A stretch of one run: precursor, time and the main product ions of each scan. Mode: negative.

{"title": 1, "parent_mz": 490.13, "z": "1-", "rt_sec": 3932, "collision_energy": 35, "mzs": [207.33,215.23,320.41,327.17,400.36,416.24,417.12,432.68,443.40,444.43,445.06,445.98,451.55,452.23,453.21,454.26,455.30,459.51,471.70,472.50,473.53,480.84], "intensities": [1,2,3,2,2,2,1,1,10,5,2,2,1,3,3,100,3,1,3,3,2,1]}

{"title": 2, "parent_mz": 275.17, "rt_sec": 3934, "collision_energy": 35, "mzs": [257.24,259.16], "intensities": [100,2]}

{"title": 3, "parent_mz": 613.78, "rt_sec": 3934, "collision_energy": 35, "mzs": [271.29,329.30,417.86,427.01,506.68,513.13,514.24,518.33,523.69,539.90,542.03,551.62,554.21,566.91,568.08,568.90,572.39,578.43,581.11,582.63,585.76,595.40,596.09], "intensities": [20,13,71,23,93,27,15,39,66,11,17,15,66,97,100,60,34,29,33,38,15,41,69]}

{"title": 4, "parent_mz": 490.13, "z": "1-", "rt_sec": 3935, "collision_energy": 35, "mzs": [208.89,210.16,212.54,293.15,311.36,384.04,396.16,407.38,413.57,418.40,421.33,424.99,430.97,433.19,437.37,445.36,448.28,453.75,454.37,455.21,456.24,457.61,468.53,472.69,473.29,474.33,474.95,477.03], "intensities": [1,1,3,1,5,6,2,2,1,4,4,2,2,1,2,14,3,3,39,21,100,1,1,2,2,4,2,2]}

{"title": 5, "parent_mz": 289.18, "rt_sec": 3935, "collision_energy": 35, "mzs": [210.94,227.15,231.13,245.12,259.27,271.17,273.08], "intensities": [1,1,1,2,2,100,2]}

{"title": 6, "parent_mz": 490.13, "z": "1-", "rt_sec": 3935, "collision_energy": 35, "mzs": [242.97,245.11,299.65,334.50,359.29,361.05,370.54,382.88,388.13,393.79,401.98,415.97,443.81,444.66,446.14,452.34,454.17,455.33,460.70,471.66,472.52,474.03], "intensities": [1,1,1,3,2,1,1,2,1,3,2,1,11,1,1,4,100,3,1,13,2,5]}

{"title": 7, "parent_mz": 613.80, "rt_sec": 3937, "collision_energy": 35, "mzs": [250.96,290.98,342.14,343.10,426.22,456.28,473.53,481.31,493.87,500.28,504.73,523.24,540.96,551.68,552.33,567.18,569.61,570.48,575.47,577.78,595.43,596.27,598.16,604.75], "intensities": [14,17,12,21,13,31,34,7,28,10,6,57,75,12,3,50,88,14,34,9,100,11,68,6]}

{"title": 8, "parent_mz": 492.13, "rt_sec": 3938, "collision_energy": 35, "mzs": [164.80,202.15,251.87,262.46,345.16,347.18,378.22,396.11,401.49,404.25,406.95,421.72,431.84,445.38,446.59,447.36,454.18,455.27,456.30,468.76,474.11,474.93,476.47], "intensities": [2,1,4,2,1,1,5,1,3,1,1,1,7,20,4,1,62,20,100,3,13,2,2]}

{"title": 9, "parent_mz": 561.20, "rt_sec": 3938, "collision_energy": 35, "mzs": [245.53,257.17,274.99,285.05,303.30,329.10,351.18,361.08,415.33,428.23,456.60,465.30,483.04,488.41,489.50,509.42,512.93,514.74,515.39,517.07,525.23,526.68,530.64,537.16,542.06,542.69,543.35,552.31], "intensities": [8,20,21,11,18,9,20,38,32,14,25,74,33,22,42,18,18,100,36,77,57,29,28,76,20,62,34,47]}

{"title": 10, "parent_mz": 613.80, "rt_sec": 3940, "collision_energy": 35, "mzs": [254.91,302.83,330.13,395.27,404.61,405.41,423.47,467.77,472.31,485.68,522.47,529.46,542.10,544.12,545.77,553.14,565.26,567.42,568.29,570.55,573.67,577.98,590.48,594.54,596.21,598.03,604.83,609.06], "intensities": [8,9,13,10,26,10,7,42,15,12,9,5,17,12,5,11,16,31,55,81,34,11,50,17,100,14,5,29]}

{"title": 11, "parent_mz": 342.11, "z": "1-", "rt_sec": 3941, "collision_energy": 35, "mzs": [112.83,114.13,142.92,161.13,162.11,178.88,179.89,183.82,185.17,199.04,216.26,227.14,228.11,241.34,251.95,263.18,279.22,295.10,296.08,298.14,305.49,306.30,307.40,323.30,324.21,325.29,326.32,327.12], "intensities": [5,5,7,8,6,45,22,4,5,9,4,7,7,14,5,14,5,7,24,14,19,28,8,100,39,16,15,7]}

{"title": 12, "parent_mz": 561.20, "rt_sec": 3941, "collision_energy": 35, "mzs": [227.48,233.10,323.64,347.26,349.13,356.88,371.49,416.11,417.11,431.45,440.58,441.21,447.46,459.07,463.32,464.15,470.93,473.20,481.77,486.57,490.32,500.89,514.89,517.06,525.48,538.65,542.13,542.77], "intensities": [14,49,29,12,42,14,16,23,45,31,25,16,15,29,48,65,16,37,14,67,48,22,45,57,91,100,34,30]}

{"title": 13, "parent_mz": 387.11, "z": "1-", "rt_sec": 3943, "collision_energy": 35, "mzs": [161.09,173.11,309.40,325.31,338.96,341.19,343.19,345.02,350.35,351.26,369.13,371.25], "intensities": [1,2,1,2,1,100,3,2,1,5,21,1]}

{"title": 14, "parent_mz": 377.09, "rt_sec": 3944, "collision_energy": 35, "mzs": [143.00,173.99,177.11,178.02,179.26,197.11,208.30,214.99,220.88,233.19,233.97,287.12,291.30,297.14,301.13,309.28,328.98,331.14,333.01,341.19,343.28,344.20,345.29,349.30,358.40,359.24,360.36,362.47], "intensities": [1,2,2,1,1,2,2,5,1,2,1,3,6,4,3,3,1,7,8,100,1,3,1,1,7,13,3,2]}

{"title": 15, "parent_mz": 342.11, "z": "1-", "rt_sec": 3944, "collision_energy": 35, "mzs": [112.93,113.96,124.97,143.03,144.04,161.82,179.03,179.79,194.20,227.28,250.13,270.36,277.31,279.25,280.34,284.16,285.28,297.37,298.25,304.22,306.05,309.30,311.34,323.30,324.35,325.41,326.45,327.36], "intensities": [7,3,4,9,8,10,49,47,5,3,5,4,7,4,10,5,5,18,5,7,8,6,14,100,36,35,4,3]}

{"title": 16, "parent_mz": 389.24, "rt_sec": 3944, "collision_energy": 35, "mzs": [159.02,202.96,216.05,219.17,222.25,233.13,241.27,249.04,258.89,261.32,275.37,289.22,291.36,295.40,303.39,315.26,317.29,327.65,341.35,343.14,344.88,345.96,347.10,353.58,361.08,371.28,372.44,379.51], "intensities": [5,7,7,6,13,18,5,5,6,12,12,6,5,6,6,14,9,10,8,43,7,13,12,27,9,100,6,15]}

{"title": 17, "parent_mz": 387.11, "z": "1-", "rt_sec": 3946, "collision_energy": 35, "mzs": [273.19,292.29,297.11,298.93,301.33,307.15,313.27,325.27,327.12,341.12,343.12,344.91,351.04,359.23,368.42,369.20,369.87,371.46], "intensities": [2,1,1,3,1,3,1,3,1,100,4,1,6,2,4,17,2,5]}

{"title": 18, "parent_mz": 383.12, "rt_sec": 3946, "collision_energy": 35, "mzs": [161.17,179.06,223.22,243.05,257.22,261.31,266.28,283.11,289.30,293.25,295.20,297.38,313.43,315.20,321.33,323.13,334.84,337.04,337.67,339.08,341.14,345.97,347.17,348.20,353.32,354.03,364.11,365.25], "intensities": [4,1,3,2,1,2,2,5,2,5,3,1,1,3,2,33,2,15,3,8,100,2,5,1,2,3,1,21]}

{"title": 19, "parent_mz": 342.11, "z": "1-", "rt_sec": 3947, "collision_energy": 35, "mzs": [112.89,114.07,118.91,132.07,144.02,147.07,160.74,161.79,178.99,179.98,183.98,185.05,191.37,234.07,241.29,246.94,263.65,267.00,268.95,294.09,296.04,297.02,298.23,306.17,313.47,323.28,324.16,328.26], "intensities": [5,6,12,7,16,9,18,5,32,77,10,9,4,13,5,15,9,8,7,6,6,19,20,15,6,100,61,4]}

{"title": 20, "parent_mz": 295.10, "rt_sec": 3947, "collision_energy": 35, "mzs": [84.97,96.85,100.82,111.01,115.15,133.08,142.90,157.10,161.11,162.63,169.00,175.02,182.95,186.71,205.17,223.26,235.08,238.19,249.19,250.03,251.24,259.03,260.13,265.04,266.17,267.20,277.26,280.25], "intensities": [6,14,17,8,6,6,18,5,45,6,10,7,10,6,16,7,24,5,7,6,100,8,18,11,5,11,51,10]}

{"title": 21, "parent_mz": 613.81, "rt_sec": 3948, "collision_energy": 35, "mzs": [241.02,271.41,275.32,297.46,329.43,341.32,343.30,405.97,461.49,484.26,498.14,505.50,513.85,521.61,529.14,539.29,542.33,557.99,564.81,566.39,567.06,567.69,568.55,577.18,578.24,579.48,595.34,596.02], "intensities": [14,28,14,16,7,13,7,7,52,6,32,7,7,15,29,7,12,18,16,36,16,10,68,26,17,13,100,76]}

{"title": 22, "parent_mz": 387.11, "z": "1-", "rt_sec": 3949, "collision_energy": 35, "mzs": [259.29,307.24,315.21,318.70,325.23,333.31,341.15,343.87,351.36,367.94,369.32,371.39], "intensities": [1,3,3,1,2,2,100,1,6,2,19,1]}

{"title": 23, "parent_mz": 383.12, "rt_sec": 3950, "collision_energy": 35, "mzs": [143.27,160.71,173.03,197.18,202.83,222.95,253.41,255.46,257.24,283.08,284.98,292.48,293.13,295.12,311.03,315.00,321.31,322.45,323.21,337.23,339.21,341.25,344.92,346.37,347.20,347.98,355.30,365.09], "intensities": [2,2,2,2,2,2,2,2,2,2,5,2,4,2,3,3,2,6,33,6,6,100,2,3,3,3,3,36]}

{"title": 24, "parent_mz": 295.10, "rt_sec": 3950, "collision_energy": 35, "mzs": [85.05,96.87,100.87,110.98,112.98,125.04,127.15,130.95,132.96,139.23,142.89,146.99,151.28,161.12,163.06,169.16,175.04,199.01,209.21,224.08,229.04,230.96,235.05,248.86,251.27,259.25,277.17,279.12], "intensities": [6,20,10,6,14,11,8,12,17,8,30,7,8,23,14,8,17,7,7,8,7,24,6,12,68,13,100,7]}

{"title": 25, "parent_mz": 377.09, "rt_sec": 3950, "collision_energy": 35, "mzs": [160.77,179.06,214.96,261.07,279.19,280.95,283.13,285.52,286.96,288.47,291.00,293.21,313.34,314.18,315.13,319.15,329.06,329.68,331.17,332.60,341.18,347.50,349.45,352.02,356.06,357.39,359.09,360.18], "intensities": [3,3,5,2,4,3,4,1,3,2,2,3,4,1,3,6,2,1,10,2,100,4,2,1,1,2,32,6]}

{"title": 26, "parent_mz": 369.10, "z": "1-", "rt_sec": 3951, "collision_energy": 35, "mzs": [169.18,180.86,226.86,230.78,249.83,273.37,277.11,280.93,283.97,284.94,287.28,297.20,299.22,306.24,311.31,323.14,325.16,331.04,332.93,337.47,339.16,341.30,350.24,351.27,352.04,353.48,354.82,358.55], "intensities": [2,2,2,2,2,2,2,2,2,3,2,6,3,4,2,100,6,2,3,2,6,8,8,33,9,3,2,4]}

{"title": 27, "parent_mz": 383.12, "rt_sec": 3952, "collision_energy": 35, "mzs": [161.14,186.91,201.11,201.90,220.91,227.05,242.87,255.23,263.19,264.30,272.05,283.63,293.17,295.24,297.08,305.44,321.38,323.15,337.16,338.59,339.32,341.20,342.00,347.18,348.10,354.03,356.23,365.22], "intensities": [3,1,1,3,3,2,3,2,4,2,2,2,6,3,1,2,6,31,12,4,11,100,2,3,1,2,2,21]}

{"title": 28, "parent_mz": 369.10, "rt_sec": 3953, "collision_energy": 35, "mzs": [161.03,168.93,173.16,213.30,225.00,271.31,273.22,275.19,278.89,286.13,289.18,290.42,309.27,311.30,323.10,324.64,325.29,327.15,331.04,332.09,333.12,334.12,337.25,341.22,345.65,350.62,351.27,357.06], "intensities": [2,2,2,2,2,3,2,2,3,2,2,2,4,2,100,6,7,2,2,3,11,2,6,6,2,10,36,2]}

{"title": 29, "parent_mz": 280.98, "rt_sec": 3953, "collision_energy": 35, "mzs": [112.90,114.88,121.29,131.06,143.05,149.05,151.08,155.10,166.68,184.59,185.61,190.21,191.19,203.37,208.46,221.44,223.87,225.39,235.13,237.12,239.39,244.09,245.94,251.17,253.33,263.12,265.40,281.10], "intensities": [37,8,8,7,7,9,7,6,9,16,32,11,19,11,10,8,6,9,21,96,13,6,7,25,14,100,21,6]}

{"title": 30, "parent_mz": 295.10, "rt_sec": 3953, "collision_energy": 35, "mzs": [96.82,100.85,113.02,118.93,125.00,127.11,130.88,139.03,143.01,157.16,160.93,171.12,182.83,193.29,198.95,205.02,207.28,231.18,233.20,235.11,237.38,251.23,253.26,257.29,258.95,266.43,277.21,279.10], "intensities": [9,15,35,12,11,8,21,9,22,13,68,10,9,11,13,10,8,11,17,37,18,45,26,23,12,12,100,13]}

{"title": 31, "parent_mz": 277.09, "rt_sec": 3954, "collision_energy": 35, "mzs": [113.07,114.76,124.77,126.92,133.10,134.19,137.06,145.01,150.95,159.08,169.21,187.12,191.14,205.17,217.06,219.18,229.13,233.04,235.25,239.14,241.06,241.88,247.04,249.04,257.27,258.21,259.23,261.20], "intensities": [5,2,2,2,2,2,2,2,3,2,2,9,2,4,8,4,2,9,2,2,7,2,3,5,2,79,100,3]}

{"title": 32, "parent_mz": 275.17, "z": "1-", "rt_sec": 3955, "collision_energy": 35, "mzs": [245.13,257.24,259.11], "intensities": [1,100,4]}

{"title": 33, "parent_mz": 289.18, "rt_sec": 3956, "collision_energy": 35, "mzs": [245.23,271.25,273.17], "intensities": [3,100,3]}

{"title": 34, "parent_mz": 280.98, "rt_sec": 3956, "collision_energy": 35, "mzs": [89.08,96.76,118.86,130.80,135.04,143.20,161.14,171.08,177.05,183.04,184.86,220.89,223.23,226.33,232.92,235.07,237.06,239.54,242.93,244.84,249.22,251.25,252.36,253.55,261.42,262.53,263.16,265.18], "intensities": [3,3,14,6,8,4,2,5,5,10,7,23,6,4,3,44,51,5,16,10,5,3,5,9,5,26,100,53]}

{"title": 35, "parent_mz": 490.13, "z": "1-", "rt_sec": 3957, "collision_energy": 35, "mzs": [200.97,242.07,273.98,299.02,309.11,339.58,359.00,382.43,385.35,393.82,395.16,400.17,402.34,432.17,433.08,436.55,439.39,443.54,444.20,445.00,445.97,452.07,454.26,455.40,457.20,471.10,472.21,473.10], "intensities": [2,2,2,4,1,1,2,1,2,2,4,2,1,2,4,2,2,2,6,3,5,2,100,4,2,2,2,4]}

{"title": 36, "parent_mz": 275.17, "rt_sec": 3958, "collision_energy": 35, "mzs": [257.23,259.22], "intensities": [100,3]}

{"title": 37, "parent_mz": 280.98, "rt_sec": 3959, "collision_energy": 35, "mzs": [92.99,96.79,113.02,118.30,129.05,143.01,152.95,162.04,162.91,179.32,191.12,203.96,207.16,209.24,219.18,221.26,221.98,224.19,235.05,236.31,237.13,239.21,244.86,253.23,262.19,263.17,265.09,266.09], "intensities": [11,11,14,5,9,5,14,5,9,6,16,8,25,6,13,10,7,7,54,9,46,23,34,13,16,100,80,6]}

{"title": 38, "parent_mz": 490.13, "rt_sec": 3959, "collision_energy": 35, "mzs": [157.04,199.95,343.17,348.11,388.24,394.16,395.29,400.26,401.36,402.88,416.47,421.96,430.22,436.11,443.80,445.30,446.75,452.21,454.19,455.00,471.31,472.16], "intensities": [1,1,4,2,2,3,4,5,8,1,3,1,2,1,18,3,2,5,100,4,5,7]}

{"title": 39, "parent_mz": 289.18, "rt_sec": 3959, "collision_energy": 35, "mzs": [245.12,253.41,261.09,271.21,273.14], "intensities": [2,1,2,100,3]}

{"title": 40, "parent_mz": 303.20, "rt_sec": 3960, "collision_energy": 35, "mzs": [151.07,184.94,213.11,214.03,224.12,241.17,257.25,258.92,267.06,267.97,284.26,285.34,287.24], "intensities": [2,4,1,1,1,3,2,3,4,4,1,100,3]}

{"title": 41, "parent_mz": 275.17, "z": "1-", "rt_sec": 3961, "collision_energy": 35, "mzs": [257.20,259.23], "intensities": [100,3]}

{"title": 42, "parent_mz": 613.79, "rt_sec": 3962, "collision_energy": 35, "mzs": [208.80,274.18,284.17,310.97,326.95,327.63,341.16,369.44,397.04,436.19,440.18,458.13,516.78,521.27,536.52,551.29,552.42,554.98,566.97,567.79,570.75,577.07,578.41,587.05,595.24,597.08], "intensities": [75,25,12,31,42,16,26,25,17,40,21,22,35,37,20,12,17,13,23,8,34,21,21,36,100,16]}

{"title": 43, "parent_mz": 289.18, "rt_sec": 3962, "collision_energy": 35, "mzs": [180.82,245.22,252.99,271.22,273.16], "intensities": [1,1,2,100,3]}

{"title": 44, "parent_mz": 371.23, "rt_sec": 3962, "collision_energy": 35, "mzs": [171.07,202.02,209.05,213.49,255.14,257.18,259.24,272.38,277.39,283.06,284.14,287.21,296.68,299.20,301.37,303.09,311.13,313.24,325.11,327.39,328.36,335.25,336.93,339.10,342.96,352.71,353.36,356.68], "intensities": [4,2,3,3,2,2,2,2,6,3,3,5,4,4,2,2,3,2,8,11,3,12,4,4,2,4,100,5]}

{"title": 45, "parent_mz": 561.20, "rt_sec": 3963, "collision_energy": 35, "mzs": [200.98,219.30,232.81,251.22,290.31,297.06,341.22,350.49,354.28,361.19,382.29,406.29,415.30,417.15,443.17,468.66,470.60,471.29,484.94,487.20,498.31,503.31,514.81,515.59,525.23,543.01,544.08,552.03], "intensities": [16,20,50,20,11,8,31,23,31,16,21,23,10,39,15,37,45,84,27,22,64,57,100,27,86,88,18,95]}

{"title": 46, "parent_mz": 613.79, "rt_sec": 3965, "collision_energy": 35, "mzs": [354.67,374.26,383.06,385.23,417.12,439.35,441.35,461.53,493.24,497.29,517.34,522.94,524.22,529.37,531.16,541.97,544.54,551.39,555.77,568.33,569.47,570.36,575.35,577.00,578.24,579.58,595.20,597.61], "intensities": [25,48,36,33,25,44,21,22,50,56,65,89,38,83,24,41,50,25,35,67,35,63,19,48,47,52,83,100]}

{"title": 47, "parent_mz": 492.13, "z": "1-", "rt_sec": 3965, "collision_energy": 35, "mzs": [200.89,255.15,282.95,292.97,297.12,303.28,375.37,392.26,401.86,405.92,407.08,422.43,431.36,433.29,436.95,445.48,446.19,447.51,448.87,454.21,455.39,456.27,460.54,473.89,474.85,477.05], "intensities": [1,6,1,1,1,2,1,2,7,4,3,2,1,1,1,14,5,2,9,37,14,100,1,12,2,5]}

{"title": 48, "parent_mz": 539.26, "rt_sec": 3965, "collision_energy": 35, "mzs": [197.25,209.59,245.71,257.11,263.22,307.39,311.18,318.97,341.14,353.10,359.24,377.30,417.08,419.31,443.38,450.19,479.24,483.07,484.85,493.16,495.60,501.71,503.18,520.42,521.35,522.15,523.63,529.54], "intensities": [5,6,11,10,7,14,8,8,8,7,17,100,6,28,24,14,6,14,20,13,6,10,70,8,93,5,6,6]}

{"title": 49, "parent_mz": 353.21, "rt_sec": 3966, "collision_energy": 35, "mzs": [173.09,189.11,203.14,205.46,215.33,243.31,249.35,251.10,257.25,259.32,262.98,267.01,281.22,291.32,293.23,299.56,304.94,307.16,309.14,314.83,316.00,317.10,318.05,319.18,335.30,336.61,337.34,338.27], "intensities": [3,2,1,1,5,2,2,2,8,10,1,3,8,1,3,1,1,10,9,1,3,6,5,4,100,2,14,8]}

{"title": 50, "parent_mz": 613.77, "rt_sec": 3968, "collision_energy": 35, "mzs": [254.80,367.27,387.73,410.55,486.09,491.93,497.57,517.13,533.71,539.01,546.30,567.17,568.14,569.29,572.00,577.07,578.09,582.29,592.88,594.04,595.18,595.90,596.57,600.67,604.82], "intensities": [5,23,13,5,5,7,3,21,10,31,18,45,100,15,9,7,11,16,13,34,62,14,10,9,29]}

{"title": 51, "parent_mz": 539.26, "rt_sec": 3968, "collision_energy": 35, "mzs": [161.16,209.15,235.04,241.09,312.62,355.33,359.34,371.07,377.29,387.44,391.16,411.92,419.41,438.47,443.52,454.87,467.29,471.98,473.31,477.22,479.82,484.45,492.75,495.32,499.88,501.32,503.37,521.28], "intensities": [3,4,5,4,6,3,6,9,92,3,13,3,7,4,12,3,4,3,9,7,6,3,11,6,7,4,28,100]}

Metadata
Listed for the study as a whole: food metagenome, blank sample
Acquired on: LTQ-FT (Thermo Fisher Scientific)
Sample: organism: food metagenome; food: Lactic acid bacteria beverages
Data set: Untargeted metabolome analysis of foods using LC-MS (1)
